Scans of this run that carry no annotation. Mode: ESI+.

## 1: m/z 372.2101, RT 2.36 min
288.193 25
260.185 31
244.085 56
226.075 45
215.131 24
214.110 27
186.116 55
185.049 31
181.055 29
175.113 100
169.090 47
158.086 50
141.097 28
129.097 44

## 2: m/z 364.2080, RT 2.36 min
284.114 100
256.118 32
218.144 23
209.094 31
195.090 33
195.063 22
193.119 25
187.065 42
159.071 37
155.075 76
147.107 41
141.061 24
130.079 65
129.098 41

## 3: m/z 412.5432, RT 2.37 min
258.139 41
240.129 25
221.131 21
215.131 38
193.091 47
187.101 52
173.123 22
166.056 21
157.126 21
155.117 35
136.071 100
130.086 23
129.099 28
119.047 36

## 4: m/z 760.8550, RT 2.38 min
612.312 28
546.278 15
444.228 40
413.151 58
408.208 20
360.125 21
343.119 16
342.116 100
311.161 17
259.084 17
241.073 24
240.125 52
213.078 26
169.091 49

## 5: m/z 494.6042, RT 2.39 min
471.247 15
457.281 16
456.271 31
386.165 24
369.137 13
272.122 14
215.094 60
187.100 100
175.113 23
157.127 14
156.107 23
142.080 14
136.071 23
129.097 24

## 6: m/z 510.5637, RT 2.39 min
488.264 66
417.230 39
365.178 31
337.184 36
304.150 33
269.114 27
266.115 35
209.096 32
201.079 28
181.102 25
175.112 71
173.085 25
136.071 100
110.068 71

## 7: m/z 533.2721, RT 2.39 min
426.220 14
331.149 25
327.155 12
313.138 39
309.144 14
244.121 40
226.110 16
213.116 16
201.116 43
187.102 11
173.122 100
169.089 13
145.056 21
110.069 11

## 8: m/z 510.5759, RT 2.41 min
488.274 44
417.238 26
337.193 26
304.156 23
287.130 17
266.119 24
248.110 17
209.099 31
201.084 22
181.105 21
175.116 45
136.074 100
110.070 81
102.053 16

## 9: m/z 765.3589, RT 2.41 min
765.358 60
745.372 29
652.295 21
651.797 21
488.277 19
436.222 45
408.227 33
365.188 56
337.192 66
266.121 20
209.100 36
181.104 34
175.115 24
110.070 100

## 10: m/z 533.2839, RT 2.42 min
426.227 15
416.244 12
331.155 28
327.160 14
313.145 51
312.187 18
309.150 13
290.166 17
244.126 53
226.114 26
201.120 42
187.104 19
173.126 100
145.058 17

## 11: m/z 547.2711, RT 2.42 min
393.134 26
309.156 26
258.140 24
256.160 55
240.132 27
214.111 26
187.104 25
185.126 87
175.115 33
157.132 100
157.093 24
141.062 26
136.073 53
129.098 49

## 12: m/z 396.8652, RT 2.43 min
394.208 100
299.103 21
270.186 23
255.144 19
249.122 17
225.093 19
201.119 19
186.122 17
147.111 18
130.062 17
129.101 24
120.078 47
115.959 24
110.070 37

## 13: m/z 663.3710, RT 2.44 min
663.372 31
584.380 12
483.793 14
457.280 12
456.284 27
439.262 10
343.157 18
231.078 13
230.146 14
230.074 100
202.079 24
185.052 17
175.116 12
129.102 12

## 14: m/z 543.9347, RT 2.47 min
471.315 42
286.131 41
284.117 87
226.149 100
213.082 88
201.117 29
187.066 31
185.087 36
173.050 25
156.073 37
143.114 27
129.099 59
127.047 28
110.069 25

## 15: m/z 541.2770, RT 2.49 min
471.321 34
287.132 35
286.136 37
284.122 57
240.131 33
227.109 49
226.150 79
216.094 32
213.084 100
171.110 33
159.074 33
156.073 70
143.115 33
129.101 43

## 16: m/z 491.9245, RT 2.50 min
414.228 45
370.163 26
344.188 35
290.093 31
272.085 23
244.162 55
243.130 37
221.120 29
217.080 28
185.163 22
171.111 30
155.078 22
147.111 27
129.101 100

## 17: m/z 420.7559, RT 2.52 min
397.200 23
307.674 15
300.149 14
285.121 15
284.119 100
256.125 20
218.146 31
199.177 45
187.067 23
155.079 84
147.110 22
130.084 17
129.100 19
127.084 17

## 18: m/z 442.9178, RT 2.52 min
441.237 34
345.188 24
344.185 100
330.160 25
326.175 16
298.134 16
248.155 34
217.078 68
215.133 21
199.176 17
189.083 43
181.131 16
147.110 27
129.100 33

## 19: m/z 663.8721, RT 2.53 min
663.871 35
327.192 23
270.143 27
248.155 34
230.146 30
230.106 30
221.088 24
217.075 24
212.099 51
182.125 29
159.088 24
147.110 50
129.100 100
120.078 34

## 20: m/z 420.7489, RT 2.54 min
397.194 24
307.667 21
300.145 20
284.114 100
256.120 22
218.142 34
199.173 50
187.065 21
159.072 18
155.077 95
147.108 33
130.081 22
129.098 26
127.083 19

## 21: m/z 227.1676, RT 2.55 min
184.069 8
181.944 10
180.903 9
174.982 9
163.936 10
161.024 8
135.938 7
124.081 8
117.938 10
115.088 13
114.088 100
108.085 8
101.926 9
100.930 8

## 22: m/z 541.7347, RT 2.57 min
539.208 22
538.211 44
330.121 18
308.163 28
215.132 18
212.099 40
209.098 100
199.104 18
192.070 43
181.101 48
169.093 19
166.059 19
120.079 17
110.068 30

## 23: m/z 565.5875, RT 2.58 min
416.249 43
409.196 42
240.126 48
232.133 35
215.131 45
214.113 33
187.068 32
186.120 59
171.110 35
170.055 70
159.087 100
158.087 42
129.099 100
120.078 31

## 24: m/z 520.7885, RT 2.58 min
413.186 51
385.194 33
217.077 39
216.093 52
197.121 42
177.107 58
175.112 37
159.086 38
133.083 73
133.057 37
129.099 51
127.082 100
110.069 49
104.050 38

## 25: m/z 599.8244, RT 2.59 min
526.272 70
492.782 80
492.279 100
443.754 39
413.191 71
330.156 46
248.154 93
217.078 36
198.084 42
169.129 48
155.078 79
141.063 38
129.100 45
127.084 79

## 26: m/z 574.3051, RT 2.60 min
372.177 29
354.169 35
313.155 20
285.148 56
257.153 20
243.126 35
240.129 27
215.134 45
201.118 35
173.125 40
172.067 100
144.073 34
129.101 18
127.048 21

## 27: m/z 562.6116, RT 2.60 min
315.120 53
313.154 96
280.132 44
244.090 62
201.118 44
186.119 54
175.113 48
170.055 58
159.087 88
147.110 43
132.078 38
129.099 100
120.077 71
102.052 52

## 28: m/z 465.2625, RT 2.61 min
446.262 25
387.263 30
345.215 25
335.197 23
271.170 32
239.143 22
215.133 100
212.097 31
201.121 22
197.124 72
185.091 27
184.106 34
170.114 25
129.063 36

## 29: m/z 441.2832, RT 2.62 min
299.164 34
284.189 27
244.159 100
242.143 28
226.149 17
208.091 15
200.098 30
172.105 19
171.109 32
155.078 17
147.109 26
143.115 22
131.115 24
129.099 19

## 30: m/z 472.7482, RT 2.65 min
429.242 23
428.241 100
411.216 25
331.194 23
242.138 25
232.130 21
231.102 32
215.104 23
197.119 25
175.110 38
169.126 56
158.085 23
143.111 31
120.075 22

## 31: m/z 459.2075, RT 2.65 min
400.144 18
257.127 16
237.112 53
235.108 47
207.113 21
192.093 26
174.084 16
166.053 18
162.095 19
147.105 18
136.069 75
129.096 14
120.076 52
110.067 100

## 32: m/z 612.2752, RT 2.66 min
589.303 10
382.169 10
285.121 10
265.105 31
238.115 24
237.112 100
235.108 40
207.117 19
201.114 16
193.085 11
147.104 11
136.069 31
120.075 43
110.067 44

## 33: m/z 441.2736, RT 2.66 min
426.719 21
296.124 21
244.153 50
232.120 23
216.133 31
215.128 100
201.113 60
181.075 25
166.062 23
147.108 58
141.094 25
130.081 28
129.098 48
110.067 25

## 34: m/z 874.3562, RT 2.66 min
874.357 16
743.265 12
415.220 21
414.215 100
397.190 30
330.113 36
317.162 12
283.127 29
215.088 8
213.098 7
212.093 35
167.075 8
129.100 8
115.085 8

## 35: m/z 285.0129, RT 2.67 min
157.011 5
156.007 97
132.010 6
130.013 12
109.045 7
108.042 100
92.047 15

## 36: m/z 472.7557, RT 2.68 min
446.246 36
428.245 25
248.153 32
242.143 15
233.156 34
230.137 16
207.105 19
199.102 20
181.091 17
171.108 15
169.128 20
147.107 17
120.078 100
110.067 12

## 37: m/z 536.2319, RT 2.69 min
261.151 60
251.118 53
237.115 96
235.112 46
233.159 92
205.113 28
166.057 27
159.072 49
156.006 40
147.072 31
136.072 93
130.048 28
120.078 100
110.068 69

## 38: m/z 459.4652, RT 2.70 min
257.130 11
235.112 15
201.115 12
195.081 13
174.087 10
166.055 17
138.062 10
136.072 42
130.082 11
129.098 21
123.036 10
120.078 50
112.072 11
110.069 100

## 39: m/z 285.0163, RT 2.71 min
157.011 5
156.009 72
132.011 4
130.015 12
109.046 6
108.043 100
92.048 16

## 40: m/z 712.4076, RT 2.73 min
487.247 39
486.246 100
397.199 56
369.205 30
285.120 22
284.119 86
221.086 28
215.135 56
205.094 26
187.140 36
177.097 27
155.078 26
136.074 62
120.080 49

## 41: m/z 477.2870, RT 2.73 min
397.192 31
369.197 19
331.220 13
300.142 17
285.115 14
284.113 100
256.120 17
227.166 44
218.141 26
200.175 17
199.173 94
155.075 67
147.108 14
129.098 14

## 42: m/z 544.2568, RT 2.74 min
446.240 64
287.006 67
285.009 100
267.106 89
248.152 55
217.108 38
203.107 53
181.089 42
175.078 46
156.006 94
147.108 35
130.062 40
129.097 41
120.077 55

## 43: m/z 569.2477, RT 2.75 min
287.005 20
286.012 7
285.010 70
237.114 3
158.002 4
157.009 7
156.005 100
108.040 13
92.046 3

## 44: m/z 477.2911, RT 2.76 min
397.195 42
369.200 17
331.225 23
284.114 100
256.123 33
227.168 53
218.144 25
200.177 26
200.131 15
199.175 100
155.078 95
147.109 15
130.081 16
110.067 18

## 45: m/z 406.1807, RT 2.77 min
400.185 23
303.136 59
283.136 21
237.117 95
235.112 65
192.096 51
174.086 45
166.056 31
156.072 24
136.072 100
135.064 25
120.078 38
111.073 23
110.068 70

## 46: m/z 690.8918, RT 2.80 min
680.364 48
467.190 34
446.254 43
414.230 47
351.202 39
329.157 35
251.120 100
229.150 70
212.104 70
203.138 43
184.110 41
132.101 41
129.101 34
110.070 33

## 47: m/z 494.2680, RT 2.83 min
494.268 100
491.254 24
251.120 33
235.108 20
221.136 24
201.121 28
177.111 84
133.086 45
129.103 24
124.081 41
120.079 34
110.104 21
110.074 28
102.067 25

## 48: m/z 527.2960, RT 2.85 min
310.131 25
227.058 37
213.112 28
187.106 25
184.071 30
177.109 67
155.064 24
144.078 62
141.057 22
133.083 100
129.100 31
127.088 25
124.080 37
110.072 29

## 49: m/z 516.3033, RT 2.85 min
478.259 36
313.044 33
253.074 47
243.135 32
233.163 35
217.129 32
201.118 36
199.178 54
177.108 69
144.077 51
133.083 100
124.079 87
111.071 51
102.067 43

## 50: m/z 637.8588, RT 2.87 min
425.304 9
326.240 30
286.147 10
284.136 10
256.140 15
235.140 9
228.177 14
227.172 100
213.158 15
199.178 77
199.141 14
175.116 11
171.147 17
136.074 21

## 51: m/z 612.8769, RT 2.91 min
446.255 21
427.193 18
337.164 22
326.160 20
325.166 20
229.153 19
184.073 24
182.081 22
177.112 50
166.088 19
155.100 24
144.074 26
133.086 100
129.100 25

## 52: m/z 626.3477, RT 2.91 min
626.346 26
624.030 37
623.030 100
622.029 6
542.004 6
541.005 11
477.988 6
413.975 5
201.121 7
177.113 10
155.098 5
146.093 5
133.086 22
102.068 7

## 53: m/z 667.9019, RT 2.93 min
622.035 17
365.159 14
331.181 14
271.082 19
221.141 24
188.106 25
186.124 16
177.114 63
155.101 24
146.096 16
144.077 22
133.088 100
124.080 15
102.068 29

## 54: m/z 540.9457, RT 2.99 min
393.179 12
349.161 15
277.080 15
233.055 14
221.123 21
177.101 70
166.080 17
155.089 12
146.084 12
144.068 35
133.078 100
124.073 19
111.067 11
102.063 21

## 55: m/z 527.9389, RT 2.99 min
255.106 23
253.109 23
245.112 22
242.168 25
221.125 32
199.056 23
196.071 28
177.103 100
166.080 42
145.052 32
144.067 54
133.078 57
124.072 28
102.061 48

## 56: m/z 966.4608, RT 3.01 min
839.383 31
727.317 21
726.313 36
513.232 30
495.225 20
470.271 25
453.184 25
385.191 51
357.201 36
314.164 42
296.157 69
244.133 100
201.096 44
183.087 20

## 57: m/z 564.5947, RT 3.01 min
221.109 14
204.045 12
188.077 15
184.049 18
177.088 100
168.086 11
166.065 30
155.077 18
146.073 34
144.058 34
133.068 96
124.065 35
120.063 13
102.054 40

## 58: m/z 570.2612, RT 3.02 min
333.141 17
221.109 26
188.078 30
184.047 31
177.089 83
168.083 20
166.068 50
146.071 17
144.056 32
134.071 20
133.068 100
131.054 17
124.064 30
102.055 51

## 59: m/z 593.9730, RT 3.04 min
591.264 23
470.222 20
345.147 19
344.139 39
343.135 100
221.117 12
177.097 49
166.076 11
159.089 13
144.065 16
133.074 78
129.088 12
124.070 32
102.060 33

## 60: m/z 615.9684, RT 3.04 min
481.224 24
419.182 23
325.137 18
302.124 20
210.098 22
188.087 29
177.097 74
166.075 40
155.090 33
144.064 45
134.077 22
133.074 100
124.071 42
102.058 43

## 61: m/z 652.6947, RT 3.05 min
230.066 9
221.129 14
188.094 17
177.105 58
175.086 8
166.083 15
155.092 19
146.086 13
144.071 32
133.081 100
131.062 12
124.075 32
111.069 10
102.064 38

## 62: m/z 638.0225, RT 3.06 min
249.101 9
221.128 12
177.104 59
175.087 9
168.099 9
166.084 14
155.092 19
146.087 34
144.070 14
134.083 11
133.080 100
131.065 10
124.076 44
102.064 50

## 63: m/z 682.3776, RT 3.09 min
323.133 15
321.157 11
254.125 12
221.128 17
199.115 18
177.103 47
175.090 11
168.101 13
166.086 13
165.077 12
155.089 18
133.080 100
124.075 28
102.063 31

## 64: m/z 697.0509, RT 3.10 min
337.148 20
263.132 16
243.120 17
221.125 18
203.087 17
177.103 95
175.085 26
166.081 29
153.027 17
146.088 24
144.069 18
133.080 100
124.074 69
102.062 58

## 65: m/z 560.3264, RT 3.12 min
525.283 14
437.225 14
349.174 16
265.157 13
221.133 22
177.109 56
166.086 25
146.090 28
144.074 29
134.087 15
133.084 100
124.080 28
117.088 15
102.066 28

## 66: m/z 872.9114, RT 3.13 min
872.909 24
793.383 21
564.311 22
451.227 39
373.188 54
346.197 20
345.193 80
302.150 27
260.106 100
203.084 52
175.118 33
175.089 47
143.117 38
127.086 34

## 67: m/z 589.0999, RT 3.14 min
221.136 12
199.121 8
195.118 8
177.111 57
168.106 7
166.090 12
155.099 15
146.094 31
144.077 25
134.087 8
133.086 100
131.069 8
124.080 35
102.067 34

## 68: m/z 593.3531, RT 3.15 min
569.302 24
437.223 23
254.142 20
221.141 43
178.114 20
177.111 97
166.090 30
146.093 68
144.077 61
134.089 27
133.085 100
131.068 22
124.081 31
102.068 39

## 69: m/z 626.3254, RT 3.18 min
623.981 36
622.980 100
621.977 6
540.960 15
416.938 6
393.935 6
221.120 10
177.097 21
168.090 8
166.075 8
155.089 6
133.074 42
124.070 17
102.061 18

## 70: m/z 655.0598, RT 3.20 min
221.109 14
210.089 8
190.095 7
177.089 53
168.085 8
159.081 7
155.079 18
146.075 30
144.059 18
134.073 8
133.069 100
131.053 7
124.065 47
102.054 50

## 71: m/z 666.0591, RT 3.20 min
221.111 13
177.089 49
175.070 6
168.086 10
166.068 10
155.079 22
146.074 33
144.059 14
134.073 6
133.069 100
131.053 9
124.065 37
117.075 9
102.055 42

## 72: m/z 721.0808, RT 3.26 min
221.106 14
199.095 12
177.087 52
175.071 8
168.083 14
166.067 9
155.076 21
146.073 19
144.056 9
134.070 10
133.067 100
124.063 39
117.074 8
102.053 58

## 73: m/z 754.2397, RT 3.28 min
221.148 10
177.121 53
168.115 12
166.099 7
155.107 21
146.101 26
144.083 8
134.097 9
133.093 100
131.076 7
124.087 36
117.097 9
113.065 7
102.073 43

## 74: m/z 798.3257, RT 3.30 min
221.164 19
199.149 6
177.133 59
175.116 7
168.127 12
155.117 24
146.111 29
144.094 12
134.106 8
133.102 100
131.085 7
124.096 41
117.106 7
102.080 39

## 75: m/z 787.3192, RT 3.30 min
221.164 13
199.150 7
177.133 60
175.117 11
168.127 14
155.117 18
146.111 30
144.094 8
134.106 9
133.102 100
131.086 8
124.096 40
117.106 10
102.080 40

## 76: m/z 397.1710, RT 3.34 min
267.949 22
223.055 13
221.985 45
220.990 18
219.988 100
205.990 25
205.001 16
203.995 90
201.023 12
191.048 13
169.032 41
168.046 12
141.019 13
115.940 15

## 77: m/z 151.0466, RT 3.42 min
134.044 7
133.041 35
108.070 5
107.066 34
106.054 19
105.050 100
104.040 6
103.034 34
102.027 6
92.043 16
91.037 52
87.068 3
55.970 4

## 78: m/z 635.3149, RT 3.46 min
277.067 22
262.093 17
226.155 33
221.114 19
188.082 27
177.093 86
166.070 30
160.028 17
146.078 35
144.060 37
137.049 18
133.071 100
124.066 40
102.056 48

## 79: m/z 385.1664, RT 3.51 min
256.116 18
255.109 100
245.033 16
225.033 18
207.028 15
189.013 16
183.055 29
181.081 15
181.033 15
179.100 24
164.074 25
138.062 21
123.035 17
121.058 39

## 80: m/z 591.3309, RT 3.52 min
481.231 28
394.194 25
240.098 27
221.130 30
188.094 38
177.105 58
174.064 30
166.081 39
155.093 40
146.087 39
144.072 50
133.080 100
124.075 49
102.063 70

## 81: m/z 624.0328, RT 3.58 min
622.028 100
558.015 4
540.004 12
477.987 5
475.992 3

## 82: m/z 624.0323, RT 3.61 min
622.029 100
558.014 5
540.005 13
477.988 5
475.991 3
393.968 4

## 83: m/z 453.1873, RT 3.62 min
453.186 100
339.103 13
312.191 13
300.150 19
295.194 18
253.168 20
253.020 13
238.152 16
203.103 14
197.001 13
188.049 16
171.032 13
141.047 15
116.000 14

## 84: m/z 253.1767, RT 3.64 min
253.176 100
228.099 9
227.085 7
221.033 7
213.115 7
212.949 7
193.123 7
156.075 7
148.908 7
147.109 7
138.044 7
117.073 7
115.963 10
92.060 9

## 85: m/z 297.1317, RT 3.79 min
185.173 26
184.168 100
172.005 15
163.108 12
160.998 27
159.024 12
158.024 14
153.994 16
150.002 12
139.111 12
137.134 13
136.074 18
133.064 24
124.012 12

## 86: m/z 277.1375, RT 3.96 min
277.135 100
243.049 5
224.027 4
201.042 6
197.987 5
196.101 5
193.082 5
193.042 4
180.959 5
170.959 6
149.022 6
148.122 5
134.070 5
109.099 5

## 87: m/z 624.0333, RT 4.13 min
622.029 100
558.015 4
540.005 12
477.988 5
475.991 3
455.986 3
393.969 4

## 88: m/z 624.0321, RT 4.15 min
622.028 100
558.013 4
540.005 12
477.988 5
475.991 3

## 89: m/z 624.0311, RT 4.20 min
622.029 100
558.015 4
540.005 12
477.988 5
455.985 3
393.969 3

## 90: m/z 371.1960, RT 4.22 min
371.199 51
272.148 19
271.147 100
256.122 8
255.111 15
253.135 13
248.982 8
237.107 10
216.088 8
215.082 69
211.050 8
210.960 7
194.945 10
159.018 14

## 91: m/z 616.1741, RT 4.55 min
616.174 100
614.169 10
558.162 20
558.011 11
557.160 32
543.175 7
540.004 7
404.912 7
404.240 8
369.171 8
295.055 6
273.910 7
143.122 6
133.096 7

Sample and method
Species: Homo sapiens
Instrument: maXis
Study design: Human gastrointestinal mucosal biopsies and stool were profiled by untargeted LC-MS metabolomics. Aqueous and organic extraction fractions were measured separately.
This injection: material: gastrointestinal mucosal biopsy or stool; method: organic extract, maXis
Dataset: Human dataset
Tags: Human, Gastrointestinal tract
